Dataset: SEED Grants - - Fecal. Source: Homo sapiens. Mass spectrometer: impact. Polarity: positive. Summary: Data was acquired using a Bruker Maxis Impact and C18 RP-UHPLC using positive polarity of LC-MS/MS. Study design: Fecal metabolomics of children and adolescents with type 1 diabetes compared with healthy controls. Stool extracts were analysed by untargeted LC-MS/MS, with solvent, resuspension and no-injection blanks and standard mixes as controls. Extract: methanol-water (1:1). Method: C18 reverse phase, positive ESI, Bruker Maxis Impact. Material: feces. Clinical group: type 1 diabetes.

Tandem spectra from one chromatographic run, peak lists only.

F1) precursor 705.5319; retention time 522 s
m/z,height
144.082,0.5
158.087,1.0
166.097,0.5
176.097,0.9
184.079,2.3
308.307,0.9
313.206,0.5
337.114,0.9
349.195,0.5
365.148,6.4
366.149,1.2
523.480,0.7
524.451,1.5
541.477,0.7
542.455,4.0
543.461,1.7
644.022,0.6
679.483,0.6
693.274,0.6
702.504,2.1
702.910,0.6
703.002,0.9
703.241,0.7
703.477,2.5
703.520,3.6
703.601,0.9
703.979,1.3
705.531,100.0

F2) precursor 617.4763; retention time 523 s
m/z,height
289.954,0.7
315.166,0.6
317.182,0.8
331.958,0.6
351.970,0.7
393.980,1.1
415.985,1.0
456.008,1.1
457.991,0.9
476.007,1.4
478.005,2.9
540.021,5.2
558.034,2.1
614.445,0.9
614.487,1.1
615.434,3.8
615.922,0.9
617.477,100.0

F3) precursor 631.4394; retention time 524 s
m/z,height
319.231,5.3
337.116,5.6
627.931,7.3
628.472,18.8
628.912,5.1
629.480,50.1
629.921,8.0
631.442,100.0

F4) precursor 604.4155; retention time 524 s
m/z,height
261.123,3.9
305.183,4.6
365.150,13.4
428.248,9.7
601.447,20.4
601.566,3.7
601.931,5.1
602.429,16.7
604.416,100.0

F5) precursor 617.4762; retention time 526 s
m/z,height
317.182,1.0
337.114,3.5
338.120,0.8
391.989,0.6
393.981,1.3
415.979,0.7
456.001,1.0
476.011,0.8
478.002,2.0
540.022,5.2
558.034,2.0
614.424,0.7
614.467,1.3
615.421,2.2
615.469,3.4
615.914,0.6
617.477,100.0

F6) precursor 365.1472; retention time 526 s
m/z,height
90.980,7.6
95.088,11.0
105.037,4.3
107.087,4.4
109.105,3.5
119.089,4.0
135.122,3.9
145.107,13.4
147.122,5.5
158.970,7.1
159.120,7.1
163.083,4.2
199.155,4.0
300.891,3.8
365.146,100.0

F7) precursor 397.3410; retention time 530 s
m/z,height
397.342,100.0

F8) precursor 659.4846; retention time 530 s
m/z,height
117.095,14.9
157.129,7.5
175.137,17.3
233.083,5.6
233.183,9.2
305.165,19.7
306.173,5.2
313.209,6.8
331.217,5.6
337.112,8.9
389.263,15.1
445.292,8.4
447.306,20.9
485.363,5.8
487.338,7.8
505.355,16.7
563.392,10.9
564.402,5.9
621.436,10.5
626.930,6.0
655.961,9.2
656.211,6.3
656.349,10.1
656.415,8.7
656.485,14.7
656.960,7.5
657.510,100.0
657.946,10.1
659.483,24.9

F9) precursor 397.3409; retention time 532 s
m/z,height
337.113,3.7
397.341,100.0

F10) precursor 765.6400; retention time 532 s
m/z,height
117.095,1.1
184.075,0.7
337.118,2.2
365.140,0.9
457.247,1.5
459.263,0.8
459.336,2.2
460.344,1.0
488.294,1.9
496.848,0.7
584.503,3.2
585.497,0.9
602.524,0.8
747.026,0.8
747.284,1.2
747.529,0.8
761.548,0.8
762.038,1.0
762.185,0.9
762.283,2.0
762.527,2.7
762.564,3.0
762.773,0.8
763.016,0.9
763.161,0.9
763.446,3.7
763.529,3.7
763.736,0.7
764.018,2.4
765.644,100.0

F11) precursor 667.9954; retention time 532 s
m/z,height
117.096,18.6
133.093,26.0
312.312,11.7
337.119,21.9
365.144,29.8
389.264,21.6
447.305,12.9
459.337,82.5
460.340,27.0
494.292,13.1
505.351,14.4
563.395,13.7
621.431,18.8
651.996,18.5
652.191,17.5
657.571,12.8
664.445,26.4
664.946,13.5
665.024,11.6
665.393,18.1
665.512,100.0
665.717,13.4
665.909,12.0
665.977,12.8
666.151,22.9
666.463,64.9

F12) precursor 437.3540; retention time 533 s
m/z,height
109.105,2.4
119.088,2.7
123.119,2.0
135.123,5.8
137.136,3.2
149.101,4.8
149.140,2.3
184.896,2.1
189.171,2.9
233.200,2.3
235.179,3.5
247.214,2.5
419.342,3.4
435.398,2.2
437.354,100.0
